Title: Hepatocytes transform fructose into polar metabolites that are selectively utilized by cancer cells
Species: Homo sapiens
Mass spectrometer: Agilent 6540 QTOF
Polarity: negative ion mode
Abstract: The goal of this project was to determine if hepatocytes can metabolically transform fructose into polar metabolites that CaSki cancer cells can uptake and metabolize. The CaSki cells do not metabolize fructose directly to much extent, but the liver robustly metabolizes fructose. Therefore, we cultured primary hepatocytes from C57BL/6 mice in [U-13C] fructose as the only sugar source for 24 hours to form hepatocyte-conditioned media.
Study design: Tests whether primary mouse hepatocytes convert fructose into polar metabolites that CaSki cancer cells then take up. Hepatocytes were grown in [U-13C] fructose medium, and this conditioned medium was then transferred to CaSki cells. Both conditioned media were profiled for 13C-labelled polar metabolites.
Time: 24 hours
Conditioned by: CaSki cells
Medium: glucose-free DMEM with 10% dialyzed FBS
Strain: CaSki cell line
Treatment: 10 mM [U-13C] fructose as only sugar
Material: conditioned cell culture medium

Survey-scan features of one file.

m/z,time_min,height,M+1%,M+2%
494.974,4.66,1.4e3,-,-
101.989,4.66,9.3e2,-,-
238.929,4.66,8.5e2,-,-
180.991,4.66,8.3e2,-,-
158.998,4.66,7.1e2,-,-
282.889,4.66,7.0e2,-,-
259.132,4.68,1.5e3,-,-
230.989,4.68,1.4e3,-,-
115.074,4.68,7.6e2,-,-
326.856,4.68,7.3e2,-,-
398.798,4.69,1.0e3,-,-
231.041,4.69,9.4e2,-,-
358.805,4.71,1.3e3,-,-
325.185,4.71,1.1e3,-,-
490.972,4.71,8.1e2,-,-
108.031,4.73,9.3e2,-,-
164.074,4.73,8.9e2,-,-
428.838,4.73,8.3e2,-,-
156.011,4.73,6.8e2,-,-
340.909,4.73,5.9e2,-,-
262.905,4.73,5.6e2,-,-
139.009,4.73,5.4e2,-,-
58.030,4.74,8.9e2,-,-
239.140,4.74,8.7e2,-,-
149.050,4.74,8.7e2,-,-
232.063,4.74,7.3e2,-,-
276.859,4.76,1.2e3,-,-
238.862,4.76,5.7e2,-,-
259.135,4.78,1.1e3,-,-
266.013,4.78,9.0e2,-,-
199.173,4.78,6.3e2,-,-
436.786,4.78,5.8e2,-,-
602.679,4.78,5.8e2,-,-
191.009,4.78,5.6e2,-,-
172.966,4.79,6.8e2,-,-
464.768,4.79,6.7e2,-,-
98.029,4.79,6.7e2,-,-
222.791,4.79,6.6e2,-,-
115.077,4.79,5.6e2,-,-
320.845,4.81,1.4e3,-,-
